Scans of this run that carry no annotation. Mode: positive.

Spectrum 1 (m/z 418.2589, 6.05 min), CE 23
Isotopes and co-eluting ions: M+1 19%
'51.3544','100' '151.7879','88' '227.6605','84' '112.4788','84' '392.4882','83'
'61.0040','82' '98.1613','81' '95.6300','81' '268.3663','81' '65.7868','78'
'166.7923','77' '151.0673','75' '87.4188','74' '179.2831','74'

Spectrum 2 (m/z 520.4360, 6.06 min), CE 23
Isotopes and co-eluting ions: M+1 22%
'264.2690','100' '416.0359','69' '520.4323','64' '163.0600','42' '84.0808','40'
'510.2761','39' '65.8821','38' '279.0484','37' '454.5123','36'

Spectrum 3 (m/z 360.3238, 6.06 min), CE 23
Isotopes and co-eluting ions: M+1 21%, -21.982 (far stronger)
'360.3236','100'

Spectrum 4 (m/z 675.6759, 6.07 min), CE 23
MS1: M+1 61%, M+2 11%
'338.3420','100' '184.0731','65' '95.1290','12' '248.8359','11' '196.0577','11'
'531.7899','10' '338.0482','9'

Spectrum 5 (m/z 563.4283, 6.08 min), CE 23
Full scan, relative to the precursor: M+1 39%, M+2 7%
'563.4278','100' '397.3309','1'

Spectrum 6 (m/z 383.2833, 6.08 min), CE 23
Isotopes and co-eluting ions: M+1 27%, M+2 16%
'341.2357','100' '323.2256','97' '359.2471','19' '258.0089','12'

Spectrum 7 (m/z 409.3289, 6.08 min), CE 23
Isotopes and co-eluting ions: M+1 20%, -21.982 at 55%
'409.3282','100' '306.1410','5' '372.8311','4' '141.9571','4' '319.9086','4'
'150.1292','4' '176.8242','3' '125.8288','3' '255.2196','3'

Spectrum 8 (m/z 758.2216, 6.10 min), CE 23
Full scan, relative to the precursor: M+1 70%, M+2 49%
'299.0615','100' '184.0733','92' '503.1070','69' '429.0890','63' '355.0699','45'
'281.0511','43' '359.0281','38' '415.0371','37' '221.0848','21' '239.0948','20'
'149.0450','16' '341.0186','14' '225.0434','13' '617.5148','13' '295.1037','10'
'167.0557','7' '758.2180','6' '616.4999','6'

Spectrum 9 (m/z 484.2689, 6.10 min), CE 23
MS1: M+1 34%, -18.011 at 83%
'484.2747','100' '133.0860','17' '110.0806','14' '54.0203','13' '104.0833','13'
'100.0504','13'

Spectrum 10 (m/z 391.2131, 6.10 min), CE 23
'391.2130','100' '149.0232','39' '208.2279','18' '100.0374','17' '83.9852','16'

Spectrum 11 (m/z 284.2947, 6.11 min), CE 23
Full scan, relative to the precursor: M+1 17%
'284.2946','100'

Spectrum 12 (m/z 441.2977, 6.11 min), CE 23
'441.2972','100' '65.9184','1'

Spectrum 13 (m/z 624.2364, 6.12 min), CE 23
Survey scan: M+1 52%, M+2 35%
'604.9564','100' '295.1031','88' '218.0460','87' '69.0010','73'

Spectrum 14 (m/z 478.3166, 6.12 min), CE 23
'203.0707','100' '426.6517','99' '438.0144','96' '182.8901','90' '54.9564','90'
'65.9554','89' '92.0787','82'

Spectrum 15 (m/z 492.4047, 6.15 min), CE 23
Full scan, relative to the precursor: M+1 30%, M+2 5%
'117.3369','100' '295.1105','92' '258.8773','91' '113.5376','90' '108.4845','90'
'416.4914','86' '78.6820','81' '347.5771','81' '100.3414','76'

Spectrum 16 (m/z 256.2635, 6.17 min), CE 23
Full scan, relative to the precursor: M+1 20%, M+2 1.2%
'256.2633','100'

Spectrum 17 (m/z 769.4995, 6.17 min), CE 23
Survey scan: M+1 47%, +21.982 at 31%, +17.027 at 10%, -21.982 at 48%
'445.2324','100' '431.2171','86' '459.2482','76' '184.0735','51' '769.4996','47'
'339.2896','17' '325.2742','14' '311.2585','10' '120.9662','9' '457.2339','6'
'347.2567','4' '431.2730','4' '460.2520','4' '641.7009','4' '594.0563','4'
'432.2173','4' '249.7452','3' '185.7752','3'

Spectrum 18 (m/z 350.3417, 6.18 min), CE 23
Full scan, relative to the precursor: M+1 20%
'350.3417','100' '55.0459','2' '83.0287','2' '172.9090','2' '71.0297','2'
'248.1636','2' '139.1824','2' '66.9252','2'

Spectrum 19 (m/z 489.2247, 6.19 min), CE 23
'489.2250','100' '433.2498','68' '377.1874','62' '418.9953','3' '332.2692','3'
'471.4052','3' '61.0562','2' '172.1382','2' '55.9954','2' '392.0127','2'
'64.0102','2'

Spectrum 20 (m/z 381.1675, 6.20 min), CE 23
'381.1673','100' '171.1490','2' '100.9562','2' '116.8771','2' '338.7358','2'
'75.0185','2' '123.9653','2' '149.0587','2' '379.1208','2'

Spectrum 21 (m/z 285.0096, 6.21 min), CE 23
'284.2947','100' '285.2982','34'

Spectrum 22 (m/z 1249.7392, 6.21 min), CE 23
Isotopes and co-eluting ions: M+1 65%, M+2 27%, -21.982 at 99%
'1249.7393','100'

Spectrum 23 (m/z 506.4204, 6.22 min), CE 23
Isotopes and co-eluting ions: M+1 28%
'250.3070','100' '74.9054','95' '474.3184','85' '347.0256','84' '54.0680','83'
'367.1758','74'

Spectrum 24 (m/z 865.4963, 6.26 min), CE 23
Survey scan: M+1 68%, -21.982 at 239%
'865.4962','100' '184.0733','1' '509.2023','1' '463.2180','1' '481.2269','1'
'209.9609','1' '225.8459','1' '165.1639','1' '401.6512','1' '216.8067','1'
'189.0761','1'

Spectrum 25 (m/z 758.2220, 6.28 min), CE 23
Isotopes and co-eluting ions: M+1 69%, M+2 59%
'299.0618','100' '429.0883','68' '503.1071','53' '415.0362','47' '355.0697','44'
'184.0735','42' '281.0509','40' '359.0287','34' '617.5125','20' '445.2337','18'
'221.0845','18' '239.0950','17' '447.2483','14' '433.2336','13' '431.2177','12'
'149.0450','10' '225.0437','10' '758.2216','9'

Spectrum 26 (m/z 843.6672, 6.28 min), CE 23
'505.2321','100' '459.2480','43' '559.3835','15' '506.2361','13' '407.2555','9'
'339.2896','8' '184.0731','6' '385.2732','4' '120.9661','4' '460.2513','3'
'447.2589','3' '283.0191','3' '133.0858','2' '277.2159','2' '826.6409','2'

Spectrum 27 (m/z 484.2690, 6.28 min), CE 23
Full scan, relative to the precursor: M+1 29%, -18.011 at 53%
'484.2741','100' '467.3578','20' '133.0857','13' '76.9787','12' '399.1782','12'
'74.0810','11' '120.9810','11' '153.1054','10'

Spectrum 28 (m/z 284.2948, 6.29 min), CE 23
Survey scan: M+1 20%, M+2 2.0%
'284.2947','100'

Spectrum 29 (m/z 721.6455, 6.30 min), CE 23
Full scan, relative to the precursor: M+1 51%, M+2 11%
'721.6449','100' '184.0733','30' '467.3597','3' '380.3171','3' '703.5737','1'
'257.3043','1' '662.4473','1' '118.0437','1' '212.8805','1' '122.0262','1'
'116.9550','1' '112.1054','1' '123.8636','1' '303.8838','1' '268.0424','1'

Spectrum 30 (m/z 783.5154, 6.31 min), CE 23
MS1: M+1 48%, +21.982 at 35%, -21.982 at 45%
'445.2324','100' '459.2480','100' '184.0732','37' '783.5173','33' '339.2896','14'
'325.2740','13' '120.9660','9' '347.2543','4' '460.2535','3' '361.2705','3'
'446.2355','3' '642.5208','3' '427.2230','3' '660.6737','2' '633.0296','2'

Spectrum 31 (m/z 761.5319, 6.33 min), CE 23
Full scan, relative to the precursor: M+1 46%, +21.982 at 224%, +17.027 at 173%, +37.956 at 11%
'184.0731','100' '299.0618','14' '301.0597','13' '300.0627','11' '432.0880','9'
'430.0883','9' '185.0772','8' '360.0305','8' '506.1053','8' '505.1074','8'
'281.0515','8' '355.0708','8' '283.0486','7' '431.0864','7' '500.3952','6'
'631.5406','6' '317.2439','6' '574.1188','6'

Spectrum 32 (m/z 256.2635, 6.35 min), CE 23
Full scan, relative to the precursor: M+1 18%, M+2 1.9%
'256.2633','100'

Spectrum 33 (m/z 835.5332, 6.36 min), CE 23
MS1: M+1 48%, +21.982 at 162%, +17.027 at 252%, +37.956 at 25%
'575.5041','100' '184.0734','85' '357.0686','21' '717.3541','14' '435.5204','14'
'369.4032','14' '356.0714','13' '93.9938','12' '256.8650','12'

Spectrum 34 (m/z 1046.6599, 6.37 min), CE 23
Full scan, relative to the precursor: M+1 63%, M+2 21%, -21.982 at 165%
'1046.6593','100' '884.6056','1'

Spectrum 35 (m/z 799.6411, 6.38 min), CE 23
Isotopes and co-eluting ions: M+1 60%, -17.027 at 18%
'184.0733','100' '515.3573','28' '740.4899','9' '403.2331','8' '315.6666','5'
'781.5637','5' '91.0538','4' '567.9941','4' '277.2153','4' '492.0016','4'
'319.2673','4' '550.9975','4' '84.0214','4' '546.6287','4'

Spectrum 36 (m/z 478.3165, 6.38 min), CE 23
'251.0239','100' '104.0499','87' '188.2393','84' '346.8935','84' '141.8715','82'
'193.9394','74'

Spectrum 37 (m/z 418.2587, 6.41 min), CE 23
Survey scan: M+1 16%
'81.0230','100' '270.7393','88' '263.1694','83' '73.0384','82'

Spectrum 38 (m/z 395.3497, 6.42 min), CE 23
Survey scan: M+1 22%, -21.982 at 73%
'395.3495','100' '202.0657','3' '313.9156','2' '103.8863','2' '54.0412','2'
'288.2621','2' '230.9897','2' '163.1178','1' '60.8899','1' '250.1065','1'

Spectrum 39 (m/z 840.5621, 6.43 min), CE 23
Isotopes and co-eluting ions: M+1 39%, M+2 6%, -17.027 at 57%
'184.0732','100' '840.5720','28' '353.1977','12' '539.9390','11' '750.3831','11'
'90.0274','10' '494.9759','10' '180.1666','10'

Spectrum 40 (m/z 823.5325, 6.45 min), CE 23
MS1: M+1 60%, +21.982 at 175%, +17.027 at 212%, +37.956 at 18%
'184.0731','100' '563.5049','65' '339.2896','32' '387.2884','23' '485.2482','22'
'764.4940','19' '321.0043','14' '379.3950','14' '697.5239','13' '640.4992','12'
'424.7515','12' '107.9670','11' '457.2010','11' '133.9372','11' '92.9375','10'

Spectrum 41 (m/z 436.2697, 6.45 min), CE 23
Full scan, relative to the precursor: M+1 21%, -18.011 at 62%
'375.4095','100' '189.0235','94' '255.7569','93' '180.2233','92' '338.3922','88'
'85.9096','88'

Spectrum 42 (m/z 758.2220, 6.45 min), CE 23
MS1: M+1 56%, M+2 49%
'299.0617','100' '429.0889','53' '503.1073','53' '184.0733','42' '415.0368','41'
'355.0703','38' '359.0284','31' '281.0511','31' '239.0948','20' '221.0844','16'
'617.5125','13' '207.9983','10' '341.0179','10' '167.0556','9' '225.0429','9'
'295.1034','8' '149.0446','8' '758.2252','7'

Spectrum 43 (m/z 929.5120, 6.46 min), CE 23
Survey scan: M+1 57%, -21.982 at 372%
'929.5121','100' '286.9902','21' '793.4975','2' '883.4586','1' '647.2524','1'
'348.9604','1' '573.2099','1' '911.4924','1' '603.5354','1' '419.2747','1'
'708.5450','1' '304.9996','1'

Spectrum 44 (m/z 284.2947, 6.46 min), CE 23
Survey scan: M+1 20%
'284.2945','100'

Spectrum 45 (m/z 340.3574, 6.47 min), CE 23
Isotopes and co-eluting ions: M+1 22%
'340.3573','100' '173.0957','1'

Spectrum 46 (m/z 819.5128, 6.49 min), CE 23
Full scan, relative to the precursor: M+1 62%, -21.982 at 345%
'819.5116','100' '184.0732','4' '481.2295','1'

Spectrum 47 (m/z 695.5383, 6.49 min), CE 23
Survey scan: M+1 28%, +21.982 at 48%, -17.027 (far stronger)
'184.0733','100' '695.5376','18'

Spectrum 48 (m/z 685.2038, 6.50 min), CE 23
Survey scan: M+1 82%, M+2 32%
'184.0733','100' '430.0892','74' '429.0888','43' '356.0708','27' '355.0699','26'
'359.0283','19' '185.0772','17' '360.0302','16' '239.0953','10' '685.2043','9'
'299.0618','6' '225.0430','6' '221.0848','6' '341.0182','6' '300.0616','5'
'342.0178','5' '490.0562','4' '222.0842','3'

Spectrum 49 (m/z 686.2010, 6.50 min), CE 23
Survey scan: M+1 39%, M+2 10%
'431.0866','100' '184.0732','68' '429.0880','59' '357.0680','39' '430.0887','39'
'355.0703','35' '361.0259','28' '359.0288','23' '239.0951','18' '686.2014','16'
'356.0709','16' '185.0769','15' '343.0161','11' '360.0299','11' '186.0778','10'
'545.4561','10' '73.0467','8' '299.0617','8'

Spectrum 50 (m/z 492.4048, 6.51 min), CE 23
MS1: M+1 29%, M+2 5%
'233.9399','100' '300.2567','97' '371.3290','96' '59.0735','90' '343.8600','86'
'324.8967','83'

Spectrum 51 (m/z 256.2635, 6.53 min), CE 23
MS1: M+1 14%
'256.2632','100'

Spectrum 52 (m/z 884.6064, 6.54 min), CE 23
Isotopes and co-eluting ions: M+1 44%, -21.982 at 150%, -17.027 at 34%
'884.6067','100' '283.0190','2'

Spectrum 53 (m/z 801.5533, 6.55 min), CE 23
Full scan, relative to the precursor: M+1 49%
'219.1743','100' '184.0732','85' '616.5338','9' '185.0772','8' '783.5706','3'
'448.0193','3' '243.9681','3' '718.7504','2' '308.0418','2' '650.3948','2'
'277.1577','2' '176.8283','2' '257.9833','2'

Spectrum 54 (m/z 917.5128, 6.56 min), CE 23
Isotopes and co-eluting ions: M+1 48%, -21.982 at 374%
'917.5126','100' '286.9903','22' '647.2567','1' '613.5181','1' '305.0013','1'

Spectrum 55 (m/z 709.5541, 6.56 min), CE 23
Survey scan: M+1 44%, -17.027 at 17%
'184.0733','100' '709.5513','27'

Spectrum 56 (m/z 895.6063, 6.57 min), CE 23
'283.0187','100' '635.5002','55' '613.5183','18' '653.5099','3' '636.5035','3'
'327.2893','3'

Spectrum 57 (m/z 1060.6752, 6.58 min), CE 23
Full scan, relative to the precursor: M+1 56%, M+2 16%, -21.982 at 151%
'1060.6750','100' '898.6240','1'

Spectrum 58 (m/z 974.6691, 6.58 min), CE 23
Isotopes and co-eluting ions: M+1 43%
'613.5187','100' '102.1277','84' '917.5137','24' '327.2899','16' '614.5223','9'
'286.9904','6' '463.2228','6' '906.5191','5' '642.3786','4' '942.5214','4'
'862.8226','4' '912.5481','4' '230.8486','3'

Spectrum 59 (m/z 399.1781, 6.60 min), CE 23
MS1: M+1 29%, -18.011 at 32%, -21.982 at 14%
'399.1777','100' '134.1177','3' '381.3550','2' '116.1067','2' '380.3529','2'
'106.8575','1' '344.8013','1' '53.8916','1' '148.0164','1' '122.9440','1'
'103.9865','1' '90.0062','1' '391.7806','1'

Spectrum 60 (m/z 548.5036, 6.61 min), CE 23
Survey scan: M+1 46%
'496.8871','100' '472.3063','93' '136.9048','88' '72.0123','85' '311.2038','79'
'98.0701','77'

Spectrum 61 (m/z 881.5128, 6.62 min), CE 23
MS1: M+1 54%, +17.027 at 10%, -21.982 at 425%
'881.5123','100' '286.9903','19' '577.5167','1' '184.0737','1'

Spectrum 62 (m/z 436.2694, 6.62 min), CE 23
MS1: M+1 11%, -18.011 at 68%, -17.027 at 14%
'229.1292','100' '172.1343','84' '264.1414','80' '197.1755','79' '50.0138','75'
'71.0071','70'

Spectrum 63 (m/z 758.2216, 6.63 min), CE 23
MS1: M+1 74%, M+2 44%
'299.0618','100' '429.0890','74' '503.1078','50' '355.0701','42' '281.0509','41'
'415.0362','41' '184.0732','40' '359.0285','39' '239.0949','28' '339.2892','16'
'149.0451','15' '221.0846','15' '207.9982','13' '758.2225','11' '341.0189','10'
'225.0433','10' '715.4301','9' '202.0656','9'

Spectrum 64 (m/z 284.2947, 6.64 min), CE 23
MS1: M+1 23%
'284.2945','100'

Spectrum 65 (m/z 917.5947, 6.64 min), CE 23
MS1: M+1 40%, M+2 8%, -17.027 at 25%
'286.9901','100' '640.5339','41' '878.4977','9' '605.7955','8' '313.8147','8'
'128.1546','8' '457.2960','8' '245.1190','7'

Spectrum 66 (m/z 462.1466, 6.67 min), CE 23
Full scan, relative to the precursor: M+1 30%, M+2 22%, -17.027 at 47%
'430.0893','100' '320.6946','73' '123.9717','71' '73.0023','67' '54.9221','67'
'296.6806','66' '76.0352','65'

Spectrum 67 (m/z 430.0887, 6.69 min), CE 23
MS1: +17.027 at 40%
'360.0287','100' '430.0892','67' '359.0284','33' '342.0181','29' '73.0468','13'
'91.0573','10' '341.0177','9' '149.0448','8' '167.0554','7' '361.0260','6'
'225.0430','2' '168.0545','2'

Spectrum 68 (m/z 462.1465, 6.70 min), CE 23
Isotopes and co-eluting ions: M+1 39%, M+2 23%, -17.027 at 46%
'142.1583','100' '106.8783','98' '60.9040','95' '51.0554','83' '88.8693','81'
'207.8579','80' '132.8543','79'

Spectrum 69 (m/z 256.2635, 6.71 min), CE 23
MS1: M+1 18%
'256.2633','100'

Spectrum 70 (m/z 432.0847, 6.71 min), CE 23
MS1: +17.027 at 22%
'362.0262','100' '432.0867','87' '361.0258','43' '344.0154','27' '360.0286','24'
'73.0467','12' '343.0149','12' '91.0573','11' '342.0177','6' '149.0448','6'
'167.0553','5' '363.0232','4' '359.0281','3' '169.0521','3' '151.0416','3'
'93.0541','2' '150.0431','2' '168.0548','2'

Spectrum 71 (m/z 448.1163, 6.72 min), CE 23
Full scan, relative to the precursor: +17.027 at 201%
'362.0265','100' '361.0262','47' '432.0869','41' '344.0157','26' '360.0292','25'
'73.0468','16' '91.0574','13' '343.0150','13' '167.0553','7' '149.0448','7'
'342.0184','6' '359.0277','4' '74.0464','4' '151.0418','3' '169.0526','3'
'93.0542','3' '75.0437','3' '363.0250','3'

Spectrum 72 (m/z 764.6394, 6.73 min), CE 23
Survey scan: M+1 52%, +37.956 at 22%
'764.6398','100' '500.3944','5' '184.0734','5' '705.4459','1' '579.5251','1'
'482.3847','1' '623.4982','1' '581.4537','1'

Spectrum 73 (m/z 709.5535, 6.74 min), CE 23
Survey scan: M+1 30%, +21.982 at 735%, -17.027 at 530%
'184.0732','100' '709.5532','22'

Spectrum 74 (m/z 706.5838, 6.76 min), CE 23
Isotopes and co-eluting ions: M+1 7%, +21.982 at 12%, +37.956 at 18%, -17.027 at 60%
'184.0732','100' '185.0770','31' '186.0776','24' '187.0812','3' '706.5869','2'

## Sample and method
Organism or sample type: Homo sapiens
Mass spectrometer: Thermo Orbitrap Exploris 240
Time: 24 hours post infection
Treatment: HCMV infection (TB40/E-GFP)
Material: cultured fibroblast cells
Strain: HFF-hTERT fibroblasts
This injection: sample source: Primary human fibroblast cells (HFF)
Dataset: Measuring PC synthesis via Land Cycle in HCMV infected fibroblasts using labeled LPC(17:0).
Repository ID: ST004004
